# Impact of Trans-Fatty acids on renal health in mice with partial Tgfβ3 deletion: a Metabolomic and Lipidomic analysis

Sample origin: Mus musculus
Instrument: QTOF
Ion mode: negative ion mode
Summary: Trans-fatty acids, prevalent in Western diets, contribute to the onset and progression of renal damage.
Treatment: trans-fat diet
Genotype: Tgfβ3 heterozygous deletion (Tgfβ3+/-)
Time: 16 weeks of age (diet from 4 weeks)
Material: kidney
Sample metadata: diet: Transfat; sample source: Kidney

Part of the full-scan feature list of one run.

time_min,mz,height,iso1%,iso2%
0.61,102.949,5.0e4,4,-
0.61,146.939,4.5e4,4,-
0.61,58.959,1.4e4,-,-
0.61,307.856,1.4e4,-,-
0.61,114.989,1.3e4,14,13
0.61,336.860,1.2e4,-,-
0.61,217.861,1.2e4,-,-
0.61,173.871,8.9e3,-,-
0.61,304.910,8.3e3,-,-
0.61,352.855,8.3e3,-,-
0.61,129.881,7.4e3,-,-
0.61,320.886,5.1e3,-,-
0.61,335.862,5.0e3,-,-
0.61,218.869,4.7e3,-,-
0.61,92.920,4.5e3,-,-
0.61,453.788,4.4e3,-,-
0.61,174.878,4.3e3,-,-
0.61,100.953,4.2e3,-,-
0.61,132.959,4.0e3,-,-
0.61,262.859,4.0e3,-,-
0.63,383.983,6.0e4,25,12
0.63,190.929,2.8e4,7,13
0.63,458.002,1.8e4,32,19
0.63,158.979,1.7e4,-,-
0.63,532.021,1.0e4,41,23
0.63,294.994,1.0e4,-,-
0.63,101.950,9.7e3,-,-
0.63,606.040,4.8e3,55,38
0.63,189.931,4.3e3,-,-
0.63,159.981,4.3e3,-,-
0.65,102.934,6.5e3,-,-
0.65,326.903,6.3e3,-,-
0.65,258.916,3.9e3,-,-
0.66,235.926,8.8e3,-,-
0.66,173.104,4.2e3,-,-
0.66,131.083,3.9e3,-,-
0.68,112.986,1.8e5,3,-
0.68,145.098,5.5e3,-,-
0.70,168.028,7.5e4,-,-
0.70,266.089,3.3e4,-,-
0.70,181.071,2.5e4,-,-
0.70,107.036,2.0e4,-,-
0.70,184.001,1.7e4,-,-
0.70,154.062,1.3e4,-,-
0.70,88.040,9.2e3,-,-
0.70,180.066,6.7e3,-,-
0.70,309.094,6.6e3,-,-
0.70,100.040,5.6e3,-,-
0.70,378.081,5.5e3,39,-
0.70,145.061,5.1e3,-,-
0.70,154.012,4.9e3,-,-
0.70,93.045,4.2e3,-,-
0.71,146.045,6.9e4,6,-
0.71,102.055,4.3e4,7,-
0.71,396.126,3.6e4,19,12
0.71,302.065,2.6e4,-,-
0.71,142.997,1.7e4,-,-
0.71,293.042,1.4e4,-,-
0.71,110.024,1.0e4,-,-
0.71,304.062,9.3e3,-,-
0.71,325.031,8.4e3,-,-
0.71,356.099,6.8e3,24,-
0.71,392.951,6.5e3,-,-
0.71,179.055,5.9e3,-,-
0.71,92.025,5.3e3,-,-
0.71,95.934,4.9e3,-,-
0.71,309.015,4.2e3,-,-
0.71,389.051,4.1e3,-,-
0.73,124.007,1.2e6,3,4
0.73,267.073,1.9e5,11,1
0.73,271.003,7.3e4,8,9
0.73,193.035,7.1e4,6,-
0.73,135.030,5.4e4,6,-
0.73,243.062,4.8e4,11,-
0.73,214.048,4.2e4,-,-
0.73,181.965,2.9e4,-,-
0.73,286.977,2.8e4,9,15
0.73,132.029,2.3e4,7,-
0.73,113.024,1.8e4,-,-
0.73,340.032,1.6e4,-,-
0.73,139.983,1.3e4,-,-
0.73,92.927,1.3e4,-,-
0.73,183.962,1.3e4,-,-
0.73,111.019,1.2e4,-,-
0.73,282.084,1.2e4,-,-
0.73,167.020,1.2e4,-,-
0.73,108.019,1.2e4,-,-
0.73,94.924,9.5e3,-,-
0.73,250.993,8.7e3,10,33
0.73,140.011,8.5e3,-,-
0.73,175.024,7.1e3,-,-
0.73,414.069,6.9e3,21,-
0.73,507.067,6.2e3,-,-
0.73,249.020,6.2e3,-,-
0.73,59.013,6.1e3,-,-
0.73,433.975,6.0e3,-,-
0.73,417.999,5.9e3,-,-
0.73,133.014,5.7e3,-,-
0.73,106.980,5.5e3,-,-
0.73,115.003,5.1e3,-,-
0.73,356.006,4.9e3,-,-
0.73,377.085,4.7e3,-,-
0.73,361.044,4.4e3,-,-
0.73,580.970,4.3e3,-,-
0.73,71.013,4.2e3,-,-
0.73,430.045,4.2e3,-,-
0.73,99.008,4.2e3,-,-
0.73,101.024,4.2e3,-,-
0.75,160.842,1.1e6,-,-
0.75,162.839,1.0e6,-,-
0.75,197.808,7.0e5,-,-
0.75,195.810,5.6e5,-,-
0.75,199.804,3.5e5,-,-
0.75,164.835,3.2e5,-,-
0.75,201.801,6.4e4,-,-
0.75,158.846,5.1e4,-,-
0.75,128.034,3.9e4,5,-
0.75,151.025,3.5e4,-,-
0.75,166.832,3.1e4,-,-
0.75,193.814,2.8e4,-,-
0.75,218.103,2.6e4,9,-
0.75,161.841,2.2e4,-,-
0.75,163.838,2.1e4,-,-
0.75,198.807,1.4e4,-,-
0.75,196.810,1.1e4,-,-
0.75,146.081,6.8e3,-,-
0.75,200.804,6.7e3,-,-
0.75,383.108,6.5e3,-,-
0.75,165.835,5.6e3,-,-
0.75,485.085,5.4e3,-,-
0.75,528.106,5.1e3,-,-
0.75,203.798,4.7e3,-,-
0.75,418.027,4.0e3,-,-
0.76,360.071,8.5e4,14,3
0.76,381.110,7.7e4,-,-
0.76,337.044,5.9e4,12,3
0.76,292.072,3.0e4,12,-
0.76,195.051,1.0e4,-,-
0.76,277.122,8.2e3,15,-
0.76,420.033,6.4e3,-,-
0.76,313.100,5.6e3,-,-
0.76,244.083,4.8e3,-,-
0.76,277.073,4.5e3,-,-
0.78,242.080,3.3e5,-,-
0.78,125.873,1.7e5,3,68
0.78,152.995,2.8e4,4,-
0.78,168.042,2.5e4,6,-
0.78,129.866,1.9e4,-,-
0.78,141.867,1.3e4,-,-
0.78,245.043,1.1e4,8,-
0.78,123.877,1.1e4,-,-
0.78,143.865,7.6e3,-,-
0.78,177.844,7.5e3,-,-
0.78,179.841,7.0e3,-,-
0.78,199.037,6.5e3,-,-
0.78,171.006,6.4e3,-,-
0.78,450.138,6.0e3,17,-
0.78,549.175,4.5e3,-,-
0.78,347.992,4.3e3,-,-
0.80,185.022,1.8e5,4,-
0.80,110.985,8.7e4,1,-
0.80,442.125,2.3e4,14,-
0.80,185.875,2.3e4,17,61
0.80,200.881,1.9e4,-,-
0.80,346.127,1.7e4,15,-
0.80,273.910,1.7e4,-,-
0.80,309.887,1.3e4,-,-
0.80,241.011,9.1e3,-,-
0.80,311.884,8.2e3,-,-
0.80,275.907,6.1e3,26,-
0.80,202.878,5.8e3,-,-
0.80,149.898,5.6e3,-,-
0.80,345.863,5.1e3,-,-
0.80,347.860,4.5e3,-,-
0.80,617.174,4.3e3,25,-
0.80,170.869,3.9e3,-,-
0.80,215.888,3.9e3,-,-
0.81,273.038,2.8e5,7,2
0.81,78.959,2.3e4,-,-
0.81,955.972,2.0e4,23,37
0.81,187.041,1.3e4,-,-
0.81,530.141,1.1e4,21,-
0.81,115.020,7.8e3,-,-
0.81,187.097,6.9e3,-,-
0.81,233.861,5.0e3,-,-
0.81,235.858,4.2e3,-,-
0.81,363.925,4.2e3,34,65
0.83,412.168,7.0e3,-,-
0.83,794.949,5.1e3,24,-
0.83,182.058,4.8e3,-,-
0.85,89.024,2.2e4,-,-
0.85,376.191,6.2e3,20,-
0.86,302.101,5.9e4,10,3
0.86,213.055,1.0e4,-,-
0.86,230.986,7.0e3,-,-
0.86,409.108,6.5e3,37,-
0.86,317.082,6.1e3,24,-
0.86,93.035,4.0e3,-,-
0.88,215.052,4.1e3,-,-
0.90,126.996,5.4e4,6,30
0.90,280.983,7.3e3,11,-
0.90,121.029,6.3e3,-,-
0.90,251.095,4.0e3,-,-
0.93,262.971,5.0e3,-,-
0.96,347.093,5.4e3,-,-
0.98,180.974,9.7e3,-,-
0.98,180.988,5.9e3,-,-
1.00,136.984,1.1e4,-,-
1.00,329.030,7.8e3,26,15
1.01,383.983,1.9e4,-,-
1.01,255.011,5.9e3,18,13
1.01,338.985,4.9e3,-,-
1.01,92.994,4.8e3,-,-
1.03,267.114,4.9e3,30,-
1.03,558.119,4.2e3,28,-
1.05,211.002,4.5e3,-,-
1.06,289.087,9.3e3,24,-
1.06,344.154,4.1e3,-,-
1.10,269.123,5.4e3,17,-
1.23,300.049,4.1e3,-,-
1.33,315.255,4.8e3,22,-
1.38,417.229,1.5e4,28,8
1.43,265.149,4.1e5,13,4
1.43,96.961,4.6e4,-,-
1.43,333.136,5.4e3,16,-
1.51,297.153,3.5e4,18,5
1.61,309.175,7.0e4,16,-
1.66,295.228,4.7e3,14,-
1.68,666.060,3.2e4,45,14
1.70,353.201,4.3e4,19,6
1.75,397.227,2.0e4,22,7
1.78,441.253,9.8e3,23,6
1.80,311.169,1.3e5,17,4
1.80,297.244,1.1e4,23,-
1.80,485.279,4.6e3,24,12
1.80,183.012,4.0e3,-,-
1.98,293.180,7.2e4,16,4
2.11,507.273,6.7e3,33,9
2.13,325.185,1.5e5,18,5
2.20,500.279,5.3e4,-,-
2.20,303.233,6.9e3,21,-
2.25,588.331,1.8e4,32,-
2.26,337.206,2.2e4,21,-
2.31,524.279,2.4e4,26,6
2.35,476.279,1.6e4,25,6
2.35,544.268,5.3e3,36,-
2.36,500.279,7.7e4,27,5
2.40,612.331,7.5e3,39,-
2.40,452.279,4.3e3,27,-
2.41,381.232,1.2e4,25,8
2.45,564.331,3.2e4,30,-
2.45,504.310,5.2e3,29,-
2.46,683.386,4.0e3,35,-
2.50,425.258,6.4e3,25,8
2.55,339.201,7.5e4,21,5
2.55,483.273,1.4e4,24,7
2.58,590.346,5.4e3,35,-
2.61,509.289,7.6e3,31,-
2.63,452.279,3.5e4,25,4
2.63,736.138,1.4e4,55,20
2.63,526.295,4.6e3,36,-
2.63,255.233,3.9e3,21,-
2.75,540.332,1.0e5,25,5
2.75,480.310,1.6e4,26,-
2.75,608.318,4.8e3,34,-
2.83,526.294,8.5e3,35,-
2.83,321.211,7.3e3,21,7
2.96,478.295,7.6e4,25,-
2.98,281.249,4.6e3,22,-
3.00,496.268,5.5e3,30,-
3.03,685.402,1.8e4,35,9
3.03,639.397,4.0e3,33,-
3.13,566.347,3.2e4,29,7
3.13,506.326,4.8e3,29,-
3.21,436.284,1.6e4,25,-
3.21,423.252,5.2e3,25,14
3.36,432.279,1.2e4,28,10
3.45,599.321,2.5e4,29,6
3.48,480.310,1.4e4,24,5
3.48,522.284,1.3e4,31,-
3.53,526.352,9.2e3,30,8
3.56,462.299,2.2e4,27,-
3.66,500.208,1.1e4,26,7
3.66,490.179,4.3e3,-,-
3.80,327.233,2.3e4,24,4
3.83,480.311,1.0e5,23,4
3.83,548.297,5.3e3,31,-
3.85,283.264,5.7e3,20,-
3.88,303.233,6.0e4,22,3
3.88,439.209,4.6e3,28,46
3.88,480.180,4.4e3,32,-
3.90,279.233,6.4e3,19,-
3.91,552.367,4.0e3,39,-
4.01,636.349,4.4e3,29,-
4.03,568.363,7.3e4,29,7
4.03,508.341,1.1e4,26,8
4.25,458.003,6.2e3,-,-
4.35,437.268,4.3e3,30,-
4.36,524.300,3.9e4,26,5
4.36,419.257,7.5e3,27,-
4.40,432.182,5.4e3,25,-
4.40,417.208,5.2e3,27,-
4.40,446.161,4.5e3,26,-
4.41,391.208,8.1e3,21,-
4.41,255.233,8.0e3,18,-
4.65,464.315,1.3e4,25,-
4.66,329.249,1.5e4,24,4
4.81,451.283,4.8e3,-,-
4.90,417.225,5.7e3,20,-
4.90,458.198,4.3e3,29,-
4.91,281.249,1.1e4,21,-
4.98,502.224,1.3e4,27,6
4.98,492.195,5.7e3,-,-
5.00,473.273,4.7e3,31,-
5.51,325.275,5.9e3,33,-
5.56,533.292,7.0e3,32,11
5.58,465.306,1.4e5,27,7
6.01,206.988,3.9e3,-,-
6.25,283.264,7.9e3,25,-
6.25,460.213,4.0e3,30,-
6.26,419.240,5.0e3,26,-
6.30,445.239,3.9e3,32,-
7.50,355.029,1.1e4,-,-
7.51,375.951,4.0e3,-,-
7.86,281.010,7.4e3,-,-
8.00,373.954,8.0e3,-,-
8.05,384.984,5.1e3,-,-
8.61,328.956,3.9e3,-,-
9.31,948.989,4.4e3,97,-
9.38,994.936,1.7e4,21,-
9.38,174.956,1.6e4,-,-
9.38,930.940,6.0e3,-,-
9.41,547.323,7.3e4,31,7
9.41,206.973,1.1e4,-,-
9.41,162.983,9.8e3,-,-
9.41,130.966,8.9e3,-,-
9.41,514.276,7.5e3,44,13
9.41,145.931,5.2e3,-,-
9.41,495.324,4.0e3,28,-
9.43,566.247,4.1e4,35,35
9.43,521.324,3.6e4,32,6
9.43,556.218,2.7e4,33,65
9.43,887.671,8.8e3,58,20
9.43,485.273,7.6e3,-,-
9.43,576.276,7.6e3,38,9
9.43,533.343,6.9e3,37,8
9.43,146.938,6.8e3,-,-
9.43,102.949,6.4e3,-,-
9.43,178.978,5.3e3,-,-
9.45,99.926,1.4e4,-,-
9.45,91.912,1.0e4,-,-
9.45,519.327,7.9e3,37,-
9.45,134.988,5.7e3,-,-
9.45,486.278,5.2e3,43,10
9.45,190.929,4.5e3,-,-
9.46,158.979,4.2e3,-,-
9.71,116.929,9.8e3,-,-
9.98,355.029,9.0e3,-,-
9.98,281.009,6.4e3,-,-
10.01,329.030,4.7e3,-,-
10.10,776.499,5.7e4,42,16
10.15,904.600,1.9e4,50,17
10.56,1084.662,4.0e3,55,-
10.68,338.984,4.5e3,-,-
10.83,375.951,4.0e3,-,-
10.86,922.610,9.0e3,52,23
10.86,794.509,5.7e3,42,-
10.95,719.534,5.4e3,-,-
11.00,373.954,8.2e3,-,-
11.10,1022.662,4.4e3,67,25
11.11,1068.668,1.9e4,59,20
11.38,778.515,7.0e4,42,15
11.38,906.616,2.7e4,53,16
11.41,745.552,1.2e5,41,-
11.43,813.537,9.3e3,49,14
11.45,685.529,4.5e3,49,-
11.51,747.557,1.1e4,-,-
11.60,817.501,4.2e3,-,-
11.70,769.502,6.5e3,-,-
11.70,793.502,4.7e3,46,-
11.86,733.550,7.9e3,-,-
11.86,127.870,3.9e3,-,-
11.91,125.873,5.7e3,-,-
12.05,458.003,6.2e3,-,-
12.11,744.563,1.1e4,-,-
12.18,669.383,4.4e3,42,37
12.20,580.495,5.2e4,38,8
12.21,679.412,7.0e3,41,11
12.38,774.529,7.4e3,49,-
12.38,532.021,4.2e3,45,-
12.46,878.516,5.9e3,-,-
12.48,687.545,2.7e4,41,11
12.48,951.526,5.2e3,52,18
12.50,747.569,9.3e5,44,9
12.50,815.554,6.0e4,43,10
12.50,883.540,1.5e4,46,-
12.53,892.488,8.9e3,89,34
12.53,737.535,6.3e3,-,-
12.53,877.523,5.4e3,-,-
12.56,799.532,7.0e3,-,-
